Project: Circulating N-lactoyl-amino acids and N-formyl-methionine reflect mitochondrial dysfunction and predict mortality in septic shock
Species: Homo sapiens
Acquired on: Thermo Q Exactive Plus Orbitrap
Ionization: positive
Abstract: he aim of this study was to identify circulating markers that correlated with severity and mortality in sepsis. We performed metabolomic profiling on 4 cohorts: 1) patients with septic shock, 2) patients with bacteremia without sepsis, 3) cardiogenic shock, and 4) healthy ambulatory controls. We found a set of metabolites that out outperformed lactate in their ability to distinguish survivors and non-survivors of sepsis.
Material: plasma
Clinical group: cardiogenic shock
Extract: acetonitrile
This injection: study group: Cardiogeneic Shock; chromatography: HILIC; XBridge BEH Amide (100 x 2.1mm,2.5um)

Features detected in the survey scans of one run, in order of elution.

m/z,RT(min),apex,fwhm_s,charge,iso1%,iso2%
276.928,5.64,2.4e5,5,-,-,-
634.761,5.64,1.6e5,6,-,-,-
416.741,5.64,1.4e5,5,-,-,-
574.721,5.64,9.3e4,7,-,-,-
293.954,5.66,6.2e5,5,-,-,-
376.788,5.66,5.2e5,8,-,-,-
213.064,5.66,3.6e5,6,-,-,-
476.744,5.66,2.4e5,5,-,-,-
576.700,5.66,1.4e5,5,-,-,-
233.933,5.68,9.5e5,5,-,-,-
172.166,5.68,8.4e5,5,-,-,-
246.237,5.68,4.5e5,3,-,-,-
102.091,5.68,4.4e5,9,-,-,-
333.889,5.68,3.2e5,5,-,-,-
84.044,5.68,2.5e5,7,-,-,-
414.744,5.68,2.4e5,7,-,-,-
638.700,5.68,2.0e5,5,-,-,-
338.832,5.68,1.8e5,9,-,-,-
163.110,5.69,8.9e5,5,-,-,-
83.060,5.69,7.9e5,5,-,-,-
355.012,5.69,6.3e5,5,-,-,-
118.086,5.69,4.2e5,5,-,-,-
103.039,5.69,3.5e5,5,-,-,-
229.155,5.69,3.2e5,5,-,-,-
99.055,5.69,1.2e5,7,-,-,-
391.284,5.69,1.2e5,7,-,-,-
220.942,5.71,9.0e5,5,-,-,-
125.021,5.71,8.7e5,5,-,-,-
274.910,5.71,6.2e5,5,-,-,-
144.102,5.71,5.3e5,3,-,-,-
414.898,5.71,4.7e5,5,-,-,-
122.964,5.73,1.1e6,5,-,-,-
291.128,5.73,1.0e6,3,-,-,-
257.143,5.73,9.8e5,5,-,-,-
135.977,5.73,8.4e5,5,-,-,-
282.071,5.73,6.8e5,5,-,-,-
128.948,5.73,5.5e5,7,-,-,-
339.038,5.73,5.0e5,6,-,-,-
357.157,5.73,4.0e5,5,-,-,-
348.100,5.73,3.7e5,6,-,-,-
216.022,5.73,2.4e5,5,-,-,-
391.980,5.75,1.1e6,6,-,-,-
546.956,5.75,1.1e6,8,-,-,-
553.980,5.75,1.1e6,5,-,-,-
471.977,5.75,1.0e6,6,-,-,-
299.984,5.75,1.0e6,6,-,-,-
76.039,5.75,1.0e6,6,-,-,-
244.006,5.75,1.0e6,6,-,-,-
635.983,5.75,9.3e5,5,-,-,-
328.035,5.75,9.3e5,6,-,-,-
718.948,5.75,8.9e5,9,-,-,-
134.019,5.75,8.5e5,8,-,-,-
104.956,5.75,8.3e5,5,-,-,-
628.959,5.75,8.2e5,9,-,-,-
717.986,5.75,8.1e5,3,-,-,-
301.990,5.75,7.4e5,6,-,-,-
555.987,5.75,7.3e5,5,-,-,-
800.951,5.75,7.0e5,7,-,-,-
858.993,5.75,6.8e5,8,-,-,-
473.984,5.75,6.7e5,5,-,-,-
172.980,5.75,6.2e5,33,-,-,-
78.046,5.75,6.1e5,6,-,-,-
792.964,5.75,5.7e5,10,-,-,-
301.035,5.75,5.2e5,9,-,-,-
799.988,5.75,4.9e5,5,-,-,-
137.984,5.75,4.4e5,5,-,-,-
410.039,5.75,4.0e5,6,-,-,-
860.036,5.75,3.8e5,6,-,-,-
517.935,5.75,3.6e5,8,-,-,-
104.977,5.75,3.5e5,16,-,-,-
244.954,5.75,3.4e5,30,-,-,-
940.996,5.75,3.0e5,7,-,-,-
463.989,5.75,3.0e5,5,-,-,-
430.104,5.75,2.9e5,8,-,-,-
886.950,5.75,2.4e5,6,-,-,-
492.041,5.75,2.4e5,7,-,-,-
493.492,5.75,2.0e5,5,-,-,-
104.988,5.77,1.1e6,13,-,-,-
694.025,5.77,1.1e6,6,-,-,-
696.031,5.77,7.9e5,5,-,-,-
776.027,5.77,7.6e5,5,-,-,-
186.984,5.77,7.3e5,21,-,-,-
576.499,5.77,7.1e5,6,-,-,-
534.493,5.77,7.1e5,5,-,-,-
575.495,5.77,7.1e5,7,-,-,-
268.852,5.77,6.9e5,5,-,-,-
535.497,5.77,6.3e5,6,-,-,-
720.516,5.77,6.2e5,14,-,-,-
616.497,5.77,6.0e5,5,-,-,-
679.515,5.77,5.2e5,9,-,-,-
751.963,5.77,4.9e5,10,-,-,-
588.479,5.77,3.9e5,5,-,-,-
628.477,5.77,3.9e5,6,-,-,-
186.911,5.77,3.9e5,5,-,-,-
546.474,5.77,3.8e5,6,-,-,-
298.025,5.77,3.6e5,7,-,-,-
833.965,5.77,3.3e5,7,-,-,-
699.482,5.77,2.7e5,7,-,-,-
439.160,5.77,2.7e5,9,-,-,-
556.008,5.77,2.6e5,6,-,-,-
